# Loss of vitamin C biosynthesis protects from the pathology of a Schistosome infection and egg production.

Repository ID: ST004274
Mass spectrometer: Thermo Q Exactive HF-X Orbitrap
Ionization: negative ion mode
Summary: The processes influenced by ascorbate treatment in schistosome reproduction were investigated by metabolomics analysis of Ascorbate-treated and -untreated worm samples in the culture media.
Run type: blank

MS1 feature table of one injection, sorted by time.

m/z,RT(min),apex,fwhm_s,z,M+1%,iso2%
285.244,1.18,5.9e5,7,-,-,-
240.133,1.18,5.9e5,14,-,-,-
300.026,1.18,5.8e5,9,-,-,-
561.486,1.18,4.5e5,6,-,-,-
267.124,1.18,4.4e5,15,-,-,-
137.024,1.18,4.3e5,17,-,-,-
94.964,1.18,2.6e5,11,-,-,-
156.001,1.20,5.7e5,11,-,-,-
311.223,1.22,1.5e6,10,1,21,-
283.192,1.22,1.3e6,8,-,-,-
313.239,1.22,1.2e6,14,-,-,-
433.332,1.22,8.9e5,10,-,-,-
285.207,1.22,8.6e5,14,-,-,-
257.212,1.22,8.5e5,10,-,-,-
225.150,1.22,7.9e5,12,-,-,-
243.160,1.22,7.1e5,9,-,-,-
167.020,1.22,6.8e5,8,-,-,-
226.062,1.22,6.2e5,5,-,-,-
251.165,1.22,4.9e5,9,-,-,-
85.004,1.22,4.9e5,19,-,-,-
283.355,1.24,1.5e6,7,-,-,-
227.165,1.24,1.5e6,6,-,-,-
262.145,1.24,1.5e6,6,-,-,-
226.181,1.24,1.5e6,7,-,-,-
229.144,1.24,1.2e6,7,-,-,-
223.065,1.24,1.1e6,7,-,-,-
215.165,1.24,1.1e6,10,-,-,-
335.223,1.24,9.1e5,8,-,-,-
539.307,1.24,8.9e5,6,-,-,-
172.958,1.24,8.9e5,9,-,-,-
192.067,1.24,8.8e5,19,-,-,-
331.166,1.24,7.7e5,11,-,-,-
257.140,1.24,7.4e5,11,-,-,-
583.333,1.24,7.3e5,5,-,-,-
191.075,1.24,7.2e5,6,-,-,-
207.070,1.24,6.6e5,8,-,-,-
283.155,1.24,6.3e5,12,-,-,-
197.118,1.24,6.1e5,12,-,-,-
237.150,1.24,5.7e5,6,-,-,-
269.176,1.24,5.3e5,7,-,-,-
267.160,1.24,5.2e5,7,-,-,-
627.359,1.24,4.9e5,5,-,-,-
96.977,1.24,4.8e5,10,-,-,-
304.143,1.24,4.7e5,5,-,-,-
195.066,1.24,4.4e5,9,-,-,-
225.113,1.24,4.0e5,12,-,-,-
309.207,1.24,3.5e5,8,-,-,-
153.056,1.24,3.3e5,10,-,-,-
113.024,1.24,2.9e5,11,-,-,-
113.061,1.24,2.9e5,8,-,-,-
255.161,1.26,1.2e6,5,-,-,-
215.129,1.26,1.1e6,7,-,-,-
241.145,1.26,9.7e5,11,-,-,-
217.108,1.26,9.3e5,10,-,-,-
327.218,1.26,5.5e5,7,-,-,-
237.125,1.26,4.6e5,8,-,-,-
501.216,1.26,4.1e5,5,-,-,-
145.051,1.26,3.1e5,14,-,-,-
179.071,1.26,2.7e5,6,-,-,-
227.129,1.28,1.3e6,7,-,-,-
261.125,1.28,1.3e6,6,-,-,-
237.113,1.28,1.3e6,5,-,-,-
177.092,1.28,1.1e6,8,-,-,-
217.072,1.28,9.3e5,3,-,-,-
231.124,1.28,9.2e5,5,-,-,-
243.124,1.28,6.4e5,11,-,-,-
213.113,1.28,5.9e5,11,-,-,-
329.234,1.28,4.8e5,10,-,-,-
99.045,1.28,4.7e5,9,-,-,-
141.056,1.28,4.4e5,10,-,-,-
282.208,1.28,4.4e5,5,-,-,-
111.009,1.28,2.9e5,9,-,-,-
185.118,1.30,1.4e6,10,-,-,-
185.082,1.30,1.4e6,5,-,-,-
508.341,1.30,1.4e6,7,-,-,-
159.103,1.30,1.3e6,5,-,-,-
448.307,1.30,1.2e6,3,-,-,-
201.113,1.30,1.2e6,7,-,-,-
145.087,1.30,1.1e6,5,-,-,-
275.104,1.30,1.0e6,5,-,-,-
270.208,1.30,9.9e5,6,-,-,-
141.092,1.30,9.6e5,6,-,-,-
170.119,1.30,9.2e5,6,-,-,-
211.098,1.30,9.0e5,7,-,-,-
171.066,1.30,8.0e5,6,-,-,-
201.150,1.30,7.1e5,10,-,-,-
199.098,1.30,7.0e5,6,-,-,-
215.093,1.30,6.9e5,7,-,-,-
156.103,1.30,6.8e5,6,-,-,-
761.582,1.30,6.8e5,6,-,-,-
189.113,1.30,6.8e5,3,-,-,-
126.017,1.30,6.5e5,27,-,-,-
183.103,1.30,5.8e5,10,-,-,-
151.076,1.30,5.8e5,8,-,-,-
214.145,1.30,5.7e5,7,-,-,-
201.077,1.30,5.2e5,7,-,-,-
229.108,1.30,5.1e5,6,-,-,-
213.077,1.30,5.0e5,5,-,-,-
180.067,1.30,5.0e5,7,-,-,-
209.057,1.30,4.7e5,7,-,-,-
650.368,1.30,4.5e5,5,-,-,-
329.176,1.30,4.2e5,7,-,-,-
203.129,1.30,4.0e5,6,-,-,-
227.092,1.30,3.1e5,10,-,-,-
355.073,1.30,2.7e5,7,-,-,-
580.362,1.32,1.5e6,7,-,-,-
227.140,1.32,1.2e6,6,-,-,-
173.082,1.32,1.0e6,9,-,-,-
228.161,1.32,6.1e5,6,-,-,-
666.346,1.32,4.6e5,6,-,-,-
558.278,1.35,5.0e5,5,-,-,-
407.221,1.35,4.1e5,6,-,-,-
151.040,1.35,3.6e5,16,-,-,-
512.272,1.35,3.4e5,5,-,-,-
270.146,1.35,2.6e5,7,-,-,-
553.262,1.35,2.5e5,6,-,-,-
138.020,1.35,2.4e5,16,-,-,-
110.025,1.35,2.2e5,15,-,-,-
199.061,1.35,2.0e5,10,-,-,-
245.103,1.35,1.7e5,6,-,-,-
169.098,1.37,1.4e6,11,-,-,-
225.088,1.37,8.9e5,8,-,-,-
233.104,1.37,8.8e5,10,1,11,-
146.025,1.37,3.8e5,14,-,-,-
111.020,1.37,2.2e5,8,-,-,-
79.957,1.37,1.9e5,8,-,-,-
280.953,1.37,1.6e5,6,-,-,-
180.034,1.37,1.5e5,11,-,-,-
244.130,1.39,5.5e5,11,-,-,-
154.063,1.39,2.9e5,10,-,-,-
85.029,1.39,2.5e5,19,-,-,-
435.958,1.39,1.9e5,9,-,-,-
316.151,1.39,1.7e5,10,-,-,-
139.040,1.39,1.5e5,13,-,-,-
116.072,1.39,1.5e5,13,-,-,-
156.067,1.39,1.3e5,10,-,-,-
100.004,1.39,1.3e5,11,-,-,-
223.134,1.39,1.2e5,5,-,-,-
239.033,1.39,1.2e5,9,-,-,-
212.979,1.39,1.2e5,13,-,-,-
179.014,1.39,1.0e5,7,-,-,-
136.991,1.39,9.3e4,9,-,-,-
184.061,1.39,8.6e4,9,-,-,-
99.009,1.41,5.9e5,14,-,-,-
120.038,1.41,3.5e5,31,-,-,-
113.024,1.41,3.3e5,14,-,-,-
131.035,1.41,3.3e5,14,-,-,-
171.012,1.41,2.5e5,9,-,-,-
248.057,1.41,2.4e5,10,-,-,-
156.001,1.41,1.7e5,9,-,-,-
155.005,1.41,1.5e5,10,-,-,-
140.072,1.41,1.2e5,10,-,-,-
127.051,1.41,1.1e5,10,-,-,-
242.221,1.41,1.1e5,9,-,-,-
283.109,1.41,8.9e4,10,-,-,-
178.051,1.43,9.7e5,13,1,10,-
99.006,1.43,4.3e5,11,-,-,-
370.162,1.43,2.7e5,9,-,-,-
74.025,1.43,2.3e5,15,-,-,-
122.033,1.43,2.1e5,10,-,-,-
249.136,1.43,1.7e5,9,-,-,-
151.051,1.43,1.1e5,9,-,-,-
248.990,1.43,1.0e5,10,-,-,-
160.949,1.43,1.0e5,9,-,-,-
246.057,1.43,8.8e4,10,-,-,-
218.103,1.45,1.5e6,9,1,10,-
132.868,1.45,4.6e5,13,-,-,-
134.865,1.45,2.7e5,10,-,-,-
102.056,1.45,2.5e5,14,-,-,-
144.045,1.45,1.5e5,11,-,-,-
94.030,1.45,1.5e5,28,-,-,-
137.036,1.45,1.3e5,13,-,-,-
136.863,1.45,1.3e5,9,-,-,-
170.997,1.45,1.3e5,10,-,-,-
119.011,1.45,1.2e5,15,-,-,-
262.955,1.45,1.2e5,7,-,-,-
137.996,1.45,1.2e5,9,-,-,-
259.120,1.45,1.1e5,8,-,-,-
126.019,1.45,1.1e5,9,-,-,-
123.009,1.45,1.1e5,8,-,-,-
136.040,1.45,1.1e5,11,-,-,-
204.971,1.45,1.1e5,9,-,-,-
84.991,1.45,1.0e5,10,-,-,-
158.970,1.45,1.0e5,10,-,-,-
140.986,1.45,1.0e5,9,-,-,-
283.192,1.45,8.6e4,9,-,-,-
142.996,1.45,8.5e4,9,-,-,-
141.013,1.45,8.2e4,7,-,-,-
126.056,1.45,7.7e4,10,-,-,-
188.056,1.45,7.5e4,8,-,-,-
180.989,1.45,7.1e4,8,-,-,-
117.056,1.47,4.2e5,11,-,-,-
290.068,1.47,2.5e5,8,-,-,-
217.003,1.47,2.4e5,14,-,-,-
149.945,1.47,2.3e5,8,-,-,-
181.009,1.47,2.3e5,9,-,-,-
329.147,1.47,1.8e5,7,-,-,-
72.009,1.47,1.7e5,13,-,-,-
93.035,1.47,1.3e5,9,-,-,-
112.040,1.47,1.3e5,13,-,-,-
